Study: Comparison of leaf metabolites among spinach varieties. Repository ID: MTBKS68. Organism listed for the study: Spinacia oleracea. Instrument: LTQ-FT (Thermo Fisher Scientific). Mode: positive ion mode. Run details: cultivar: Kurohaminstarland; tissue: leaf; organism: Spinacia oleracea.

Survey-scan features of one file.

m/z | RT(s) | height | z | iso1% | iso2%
218.101 | 1265 | 1.3e4 | - | - | -
649.233 | 1267 | 3.0e4 | - | - | -
656.218 | 1269 | 2.5e4 | - | - | -
239.212 | 1269 | 9.1e3 | - | - | -
266.232 | 1271 | 4.3e4 | - | - | -
641.170 | 1271 | 3.8e4 | - | - | -
540.946 | 1271 | 3.0e4 | - | - | -
984.230 | 1276 | 2.7e4 | - | - | -
207.159 | 1276 | 8.9e3 | - | - | -
142.097 | 1278 | 2.9e4 | - | - | -
223.725 | 1280 | 1.2e4 | - | - | -
335.598 | 1282 | 4.1e4 | - | - | -
335.595 | 1282 | 4.0e4 | - | - | -
375.581 | 1282 | 3.7e4 | 2 | 62 | -
335.587 | 1282 | 3.5e4 | - | - | -
223.730 | 1282 | 2.2e4 | - | - | -
391.284 | 1284 | 1.3e4 | - | - | -
223.728 | 1284 | 1.2e4 | - | - | -
610.270 | 1286 | 3.8e4 | - | - | -
249.206 | 1286 | 1.8e4 | - | - | -
378.040 | 1286 | 1.7e4 | - | - | -
609.302 | 1286 | 1.0e4 | - | - | -
143.118 | 1286 | 8.7e3 | - | - | -
609.264 | 1292 | 1.3e4 | - | - | -
810.934 | 1292 | 9.4e3 | - | - | -
926.617 | 1296 | 4.2e4 | - | - | -
1234.881 | 1296 | 3.7e4 | - | - | -
236.184 | 1301 | 3.1e4 | - | - | -
394.322 | 1301 | 1.7e4 | - | - | -
519.207 | 1303 | 3.1e4 | - | - | -
482.326 | 1303 | 3.1e4 | - | - | -
1051.574 | 1303 | 1.2e4 | - | - | -
224.185 | 1305 | 2.2e4 | - | - | -
463.316 | 1305 | 1.2e4 | - | - | -
631.223 | 1306 | 4.1e4 | - | - | -
474.632 | 1310 | 2.8e4 | - | - | -
950.289 | 1310 | 2.3e4 | - | - | -
236.181 | 1310 | 4.8e3 | - | - | -
649.233 | 1315 | 3.6e4 | - | - | -
198.185 | 1317 | 1.1e4 | - | - | -
1123.678 | 1317 | 7.2e3 | - | - | -
451.163 | 1320 | 3.7e4 | - | - | -
469.353 | 1320 | 1.8e4 | - | - | -
491.300 | 1320 | 1.1e4 | - | - | -
142.097 | 1322 | 2.4e4 | - | - | -
239.211 | 1322 | 6.8e3 | - | - | -
609.262 | 1324 | 1.3e4 | - | - | -
551.351 | 1326 | 6.9e3 | - | - | -
609.363 | 1331 | 1.9e4 | - | - | -
541.281 | 1331 | 1.3e4 | - | - | -
143.118 | 1331 | 7.7e3 | - | - | -
540.612 | 1333 | 4.2e4 | - | - | -
677.134 | 1333 | 1.5e4 | - | - | -
470.356 | 1333 | 7.7e3 | - | - | -
609.299 | 1333 | 6.6e3 | - | - | -
641.170 | 1335 | 2.5e4 | - | - | -
429.175 | 1335 | 1.7e4 | - | - | -
324.207 | 1335 | 7.9e3 | - | - | -
509.310 | 1335 | 6.5e3 | - | - | -
252.083 | 1341 | 9.7e3 | - | - | -
541.280 | 1344 | 1.2e4 | - | - | -
142.097 | 1348 | 2.3e4 | - | - | -
810.433 | 1348 | 7.9e3 | - | - | -
198.185 | 1352 | 1.1e4 | - | - | -
633.238 | 1354 | 2.3e4 | - | - | -
677.134 | 1359 | 2.9e4 | - | - | -
380.037 | 1359 | 4.8e3 | - | - | -
1119.724 | 1361 | 2.1e4 | - | - | -
224.185 | 1361 | 1.8e4 | - | - | -
827.406 | 1367 | 4.0e4 | - | - | -
1119.520 | 1367 | 3.8e4 | - | - | -
660.263 | 1367 | 2.6e4 | - | - | -
382.029 | 1367 | 1.4e4 | - | - | -
188.019 | 1367 | 8.1e3 | - | - | -
267.236 | 1367 | 7.2e3 | - | - | -
394.328 | 1369 | 1.0e4 | - | - | -
377.041 | 1371 | 4.0e4 | - | - | -
949.260 | 1371 | 3.6e4 | - | - | -
839.369 | 1373 | 2.7e4 | - | - | -
810.433 | 1375 | 7.9e3 | - | - | -
810.378 | 1380 | 1.8e4 | - | - | -
249.206 | 1380 | 1.6e4 | - | - | -
379.038 | 1383 | 2.7e4 | - | - | -
609.264 | 1383 | 1.2e4 | - | - | -
825.390 | 1383 | 7.5e3 | - | - | -
304.641 | 1383 | 6.6e3 | - | - | -
239.212 | 1383 | 6.5e3 | - | - | -
1177.489 | 1385 | 2.0e4 | - | - | -
224.185 | 1385 | 1.4e4 | - | - | -
431.189 | 1385 | 1.2e4 | - | - | -
394.321 | 1385 | 8.7e3 | - | - | -
696.366 | 1387 | 3.2e4 | - | - | -
189.018 | 1387 | 7.9e3 | - | - | -
269.138 | 1389 | 2.0e4 | - | - | -
677.353 | 1389 | 1.5e4 | - | - | -
787.396 | 1391 | 7.0e3 | - | - | -
142.097 | 1394 | 2.3e4 | - | - | -
665.389 | 1394 | 1.8e4 | - | - | -
612.207 | 1394 | 1.7e4 | - | - | -
609.264 | 1394 | 1.3e4 | - | - | -
